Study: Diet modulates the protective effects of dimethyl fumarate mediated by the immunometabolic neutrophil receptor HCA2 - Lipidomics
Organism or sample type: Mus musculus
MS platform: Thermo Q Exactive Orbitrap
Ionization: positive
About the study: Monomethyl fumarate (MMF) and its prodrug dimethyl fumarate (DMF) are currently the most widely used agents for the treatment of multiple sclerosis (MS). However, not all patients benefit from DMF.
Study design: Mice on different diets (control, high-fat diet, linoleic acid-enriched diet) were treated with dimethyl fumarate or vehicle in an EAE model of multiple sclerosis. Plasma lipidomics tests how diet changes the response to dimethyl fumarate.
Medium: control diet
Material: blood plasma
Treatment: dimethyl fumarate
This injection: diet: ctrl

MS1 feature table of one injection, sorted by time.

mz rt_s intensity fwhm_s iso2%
2401.753 647 2.5e6 14 -
819.583 647 2.2e6 14 -
2033.460 647 1.3e6 17 -
2427.765 650 1.0e7 14 -
1602.144 650 8.5e6 14 56
2431.288 650 8.0e6 10 -
757.624 650 7.6e6 17 -
2440.271 650 6.2e6 13 -
2416.260 650 4.9e6 14 -
2013.993 650 4.8e6 10 -
1612.149 650 3.7e6 20 56
2014.491 650 3.6e6 16 -
2420.282 650 2.5e6 19 -
1631.180 654 1.0e7 17 -
1226.887 654 9.1e6 17 -
2046.971 654 7.1e6 13 -
1227.391 654 6.2e6 13 -
2465.772 654 3.6e6 13 -
1647.655 654 3.6e6 13 -
2465.271 654 2.6e6 13 -
2061.481 654 2.6e6 13 -
2039.479 654 1.9e6 13 -
2044.455 654 1.8e6 17 -
2456.771 654 1.7e6 13 -
2081.966 657 5.7e6 10 -
1677.172 657 5.2e6 16 -
858.599 657 4.9e6 13 -
2082.471 657 4.5e6 10 -
1669.195 657 3.6e6 10 -
833.081 657 2.5e6 13 -
1676.174 657 2.3e6 12 -
2034.972 657 2.1e6 16 -
1618.677 661 5.7e6 10 68
848.617 661 5.4e6 12 -
796.618 661 4.1e6 20 -
1213.375 661 3.6e6 13 -
1630.173 661 3.4e6 23 -
1999.475 664 9.4e6 12 -
599.503 664 8.9e6 9 -
2404.771 664 8.9e6 16 76
2405.280 664 8.1e6 25 -
617.514 664 6.6e6 15 -
1606.679 664 5.4e6 12 -
748.587 664 3.7e6 20 -
2408.785 664 1.8e6 19 -
1989.981 666 8.6e6 14 -
2785.570 666 2.2e6 11 -
264.750 666 6.3e5 14 -
1599.650 670 9.2e6 14 -
1964.994 670 8.8e6 11 -
2762.579 670 6.8e6 11 -
2763.083 670 5.9e6 11 47
1572.985 670 5.8e6 14 -
2368.786 670 5.6e6 14 -
2752.087 670 5.1e6 11 -
1572.409 670 5.1e6 14 -
1573.026 670 5.0e6 14 -
787.485 670 4.2e6 20 -
2377.769 670 3.1e6 11 -
2764.565 670 3.0e6 14 -
2753.588 670 2.9e6 11 -
1992.457 670 2.6e6 12 -
393.043 670 2.5e6 14 -
2642.639 670 2.5e6 12 -
393.293 670 2.5e6 14 -
1985.465 670 2.3e6 14 -
1984.966 670 2.2e6 14 -
269.918 670 1.1e6 14 -
269.847 670 1.1e6 12 -
1583.185 672 9.3e6 17 -
1975.978 672 7.7e6 14 -
2773.076 672 3.6e6 11 -
1572.366 672 3.5e6 14 -
2367.770 672 2.2e6 14 -
264.583 672 1.9e6 14 -
264.639 672 1.6e6 14 -
264.471 672 1.1e6 14 -
264.694 672 7.5e5 14 -
264.520 672 7.3e5 14 -
1986.969 675 9.6e6 20 -
1190.391 675 8.6e6 17 -
797.593 675 4.3e6 23 -
1604.197 675 2.9e6 12 89
2776.563 675 2.6e6 17 -
744.555 675 2.1e6 14 -
2642.298 675 1.6e6 12 -
1974.967 675 1.4e6 17 -
2372.766 678 5.2e6 20 -
2021.469 678 4.2e6 18 -
1628.167 678 2.5e6 12 -
1580.150 678 1.6e6 12 -
2029.957 678 1.5e6 9 -
1576.127 680 5.3e6 9 87
790.532 680 2.6e6 15 -
2023.946 680 2.1e6 9 -
1213.377 680 1.7e6 15 -
1637.162 680 1.6e6 11 -
1652.171 680 1.3e6 11 -
1644.171 680 1.1e6 11 -
1662.161 684 3.8e6 18 66
605.551 684 3.6e6 15 -
809.085 684 3.4e6 18 -
637.554 684 3.0e6 11 -
806.569 684 2.3e6 100 -
1235.375 684 2.2e6 18 -
1599.105 684 2.0e6 8 -
1468.888 684 1.7e6 12 -
1569.168 684 1.4e6 20 -
882.603 684 1.3e6 11 -
853.610 684 1.1e6 11 -
794.570 684 8.9e5 15 -
1189.381 684 7.7e5 12 -
1730.151 684 7.1e5 12 -
1486.922 684 6.7e5 12 -
824.557 687 4.4e6 23 -
827.589 687 1.6e6 11 -
1425.090 687 1.2e6 15 -
1634.218 687 1.1e6 11 -
1640.120 687 1.0e6 11 -
611.541 687 8.5e5 14 -
1269.365 687 7.4e5 12 -
1567.155 687 4.5e5 11 -
1247.377 687 4.3e5 11 -
832.582 689 1.1e7 24 -
870.598 689 3.6e6 14 17
783.574 689 2.7e6 63 -
944.558 689 2.7e6 17 -
893.561 689 2.1e6 21 -
866.539 689 1.4e6 14 36
890.588 689 1.3e6 18 -
1012.545 689 1.2e6 14 -
749.509 689 9.8e5 20 -
771.643 689 9.2e5 15 -
831.638 689 9.2e5 17 -
1080.533 689 7.7e5 11 -
938.587 689 5.5e5 11 -
745.623 692 3.1e6 18 -
900.572 692 1.6e6 18 -
1449.090 692 1.5e6 11 88
658.540 692 1.3e6 15 -
639.497 692 1.2e6 18 -
1517.942 692 6.4e5 11 -
756.557 692 5.4e5 41 -
718.575 695 1.0e7 18 -
748.587 695 9.7e6 18 13
835.666 695 2.4e6 15 -
663.497 695 2.4e6 12 -
740.557 695 1.9e6 18 -
665.513 695 1.6e6 19 -
771.574 695 1.2e6 12 -
772.584 695 1.2e6 34 -
1442.873 695 1.0e6 15 45
870.663 695 9.9e5 25 -
660.559 695 9.7e5 19 -
758.606 695 9.0e5 15 -
856.581 695 8.6e5 33 -
767.607 695 7.9e5 12 -
828.554 695 3.6e5 61 -
689.513 698 8.1e6 12 -
766.538 698 6.4e6 12 -
684.557 698 4.4e6 16 -
1530.148 698 3.4e6 12 46
844.618 698 3.3e6 16 -
788.520 698 3.3e6 12 -
1475.106 698 3.2e6 12 51
752.561 698 2.4e6 16 -
884.616 698 2.3e6 12 -
1552.131 698 2.2e6 12 -
1575.114 698 2.2e6 12 -
826.622 698 2.0e6 19 -
667.530 698 1.7e6 16 -
856.506 698 1.2e6 12 -
780.552 698 1.2e6 87 -
804.551 698 4.7e5 85 -
1556.165 701 4.1e6 17 47
846.637 701 3.2e6 19 -
926.587 701 3.0e6 19 -
1501.123 701 2.3e6 13 52
1578.144 701 2.1e6 13 106
1600.122 701 1.6e6 13 99
766.573 701 1.3e6 22 -
864.573 701 1.1e6 25 -
821.591 701 5.8e5 25 -
744.590 704 9.3e6 19 -
796.584 704 6.6e6 22 -
1620.194 704 4.8e6 16 100
1598.212 704 4.8e6 16 60
1670.209 704 4.6e6 16 74
842.603 704 4.4e6 19 -
982.690 704 3.2e6 14 -
1644.194 704 2.1e6 17 -
1227.396 704 1.8e6 16 -
1586.219 704 1.7e6 10 -
1608.207 704 1.6e6 16 -
1632.232 704 1.5e6 16 -
812.515 704 1.4e6 25 -
1252.405 704 1.1e6 16 -
1654.216 704 9.9e5 13 75
874.573 704 8.9e5 16 -
802.579 704 8.7e5 13 -
1688.179 704 8.5e5 13 -
871.665 704 8.5e5 36 -
1615.170 704 7.5e5 13 -
1239.398 704 6.9e5 14 -
1660.223 704 6.8e5 30 -
1261.388 704 6.2e5 17 -
1739.201 704 5.9e5 13 -
829.679 704 5.9e5 13 -
1287.400 704 5.1e5 13 -
994.574 704 3.7e5 22 -
1713.186 704 3.4e5 14 -
1588.166 708 4.8e6 10 54
850.572 708 3.1e6 19 23
1610.146 708 2.3e6 16 84
635.541 708 2.2e6 16 -
1632.129 708 2.0e6 10 -
1714.194 708 1.6e6 13 55
835.100 708 1.6e6 16 -
1274.397 708 1.1e6 13 -
1562.148 708 9.2e5 16 71
1640.673 708 8.7e5 22 -
813.722 708 7.9e5 10 -
824.109 708 7.7e5 16 -
1221.398 708 6.8e5 19 -
775.530 708 6.6e5 13 -
1641.175 708 6.5e5 18 -
847.099 708 6.1e5 17 -
1652.153 708 5.4e5 17 -
910.588 708 4.3e5 16 -
811.102 708 2.7e5 22 -
797.655 712 4.6e6 16 14
798.542 712 3.3e6 16 -
970.574 712 1.8e6 30 -
812.681 712 1.7e6 24 -
919.576 712 1.5e6 30 -
820.522 712 1.5e6 16 -
892.558 712 1.0e6 27 -
819.639 712 9.3e5 18 -
916.600 712 8.5e5 30 -
1628.187 712 6.6e5 19 -
1607.220 712 6.1e5 19 -
888.510 712 6.1e5 12 -
852.645 712 4.9e5 9 -
956.497 712 4.9e5 12 -
790.612 714 8.4e6 21 12
613.556 714 2.4e6 15 -
1558.217 714 1.2e6 13 49
1554.186 714 1.0e6 13 -
1532.200 714 9.7e5 15 -
1038.561 714 8.1e5 27 -
829.604 714 6.4e5 13 -
764.618 714 5.5e5 16 -
1106.549 714 5.0e5 30 -
1207.899 714 4.6e5 13 -
605.550 714 4.2e5 12 -
720.657 714 3.8e5 13 -
1194.390 714 3.2e5 20 -
742.574 717 9.0e6 20 -
816.588 717 3.2e6 17 -
1580.198 717 1.2e6 16 -
1583.205 717 4.3e5 11 -
884.575 717 4.0e5 16 -
1528.167 717 2.9e5 16 -
1658.209 720 7.5e5 20 -
810.565 720 4.5e5 24 -
746.664 720 4.3e5 20 -
984.589 720 3.7e5 21 -
1612.229 720 2.7e5 11 -
961.551 720 2.3e5 18 -
914.587 723 3.2e6 16 -
872.653 723 1.9e6 16 -
771.639 723 1.3e6 16 -
836.575 723 1.2e6 18 -
754.575 723 8.6e5 14 -
1468.892 723 7.8e5 14 39
1636.229 723 6.3e5 41 -
1592.195 723 5.6e5 11 -
862.575 723 5.2e5 14 -
1490.873 723 4.4e5 14 -
886.629 723 4.2e5 16 -
793.621 723 4.0e5 19 -
972.543 723 3.7e5 18 -
787.529 723 2.7e5 18 -
709.516 723 2.6e5 21 -
894.635 723 2.5e5 14 -
639.572 723 2.5e5 14 -
840.597 723 2.3e5 14 -
1492.883 723 2.3e5 11 -
757.558 723 2.2e5 42 -
1514.189 723 2.2e5 11 -
563.466 725 6.3e5 13 -
982.575 725 5.9e5 16 -
904.557 725 4.8e5 15 -
931.579 725 4.2e5 16 -
1050.565 725 2.8e5 15 -
1118.551 725 2.5e5 15 -
853.568 725 2.4e5 23 -
945.558 725 2.3e5 13 -
804.592 728 5.0e5 24 -
827.665 728 4.3e5 15 -
1040.532 728 2.3e5 18 -
634.542 731 1.2e6 16 -
850.632 731 1.1e6 18 -
794.572 731 7.7e5 13 -
617.515 731 6.3e5 13 -
599.505 731 3.9e5 13 -
1385.098 731 3.4e5 16 -
724.528 731 3.2e5 13 -
872.614 731 2.7e5 13 -
631.566 731 2.2e5 15 -
639.497 733 5.2e6 16 10
691.529 733 3.6e6 10 13
822.541 733 2.4e6 13 -
770.571 733 1.5e6 16 -
890.528 733 1.2e6 13 -
702.545 733 1.2e6 16 -
686.573 733 9.6e5 13 28
958.515 733 7.7e5 10 -
669.547 733 7.0e5 10 -
629.552 733 7.0e5 16 -
655.470 733 3.9e5 10 -
792.553 733 3.4e5 13 -
1591.190 733 3.1e5 23 -
707.504 733 3.1e5 10 -
651.537 733 2.5e5 10 -
1524.174 733 2.5e5 15 -
1438.136 733 2.1e5 13 -
637.557 735 4.5e6 13 13
800.560 735 4.0e6 17 13
589.481 735 2.3e6 17 -
958.691 735 2.2e6 14 -
681.486 735 1.6e6 14 15
1411.112 735 6.5e5 17 52
1477.122 735 5.2e5 13 48
1451.109 735 4.7e5 13 -
549.488 735 4.5e5 13 -
1489.125 735 2.7e5 10 -
805.557 735 2.7e5 42 -
584.526 735 2.3e5 10 -
805.599 735 2.3e5 15 -
822.637 738 6.5e6 26 -
660.557 738 5.7e6 14 11
643.531 738 2.7e6 14 14
844.619 738 1.6e6 23 -
625.520 738 1.5e6 14 9
589.556 738 9.9e5 14 -
728.560 738 6.6e5 17 -
339.289 738 4.8e5 14 -
980.673 738 3.4e5 12 -
770.606 741 7.9e6 18 -
1465.123 741 2.2e6 13 41
891.590 741 1.9e6 24 -
792.589 741 1.5e6 18 -
696.557 741 6.7e5 13 -
886.592 741 6.3e5 26 26
1578.185 741 5.5e5 13 -
1503.136 741 4.1e5 13 -
932.500 741 3.8e5 15 -
959.578 741 3.4e5 24 -
1564.166 741 2.5e5 20 -
774.542 745 3.7e6 15 -
611.541 745 2.1e6 13 -
984.706 745 1.8e6 13 20
1552.172 745 1.4e6 13 45
1464.895 745 1.3e6 15 65
1596.133 745 1.1e6 10 51
1415.106 745 8.9e5 15 43
2235.470 745 8.9e5 10 -
1574.151 745 8.7e5 10 -
1515.876 745 7.9e5 13 -
1174.737 745 7.2e5 15 -
605.551 745 6.9e5 19 -
864.509 745 5.5e5 15 -
1279.824 745 5.4e5 30 -
1151.207 745 5.1e5 13 -
2246.830 745 5.0e5 16 -
1905.682 745 4.5e5 10 -
392.292 745 4.2e5 10 -
1601.234 745 4.1e5 13 -
1927.169 745 3.9e5 13 -
1520.857 745 3.4e5 13 -
1549.171 745 3.3e5 13 -
1453.118 745 3.1e5 36 -
1619.222 745 2.9e5 13 -
1584.829 745 2.4e5 18 -
1491.137 745 2.3e5 21 -
1596.232 745 2.3e5 13 -
630.618 745 2.2e5 15 -
860.614 748 1.0e7 18 -
1526.868 748 2.4e6 18 34
774.930 748 1.8e6 15 -
1527.370 748 1.1e6 15 -
1594.855 748 8.2e5 18 43
888.647 748 6.9e5 21 -
1622.213 748 6.0e5 13 51
859.666 748 5.5e5 18 -
1163.747 748 4.2e5 13 -
1660.226 748 3.1e5 8 -
1529.879 748 3.0e5 15 -
1611.842 748 2.7e5 16 -
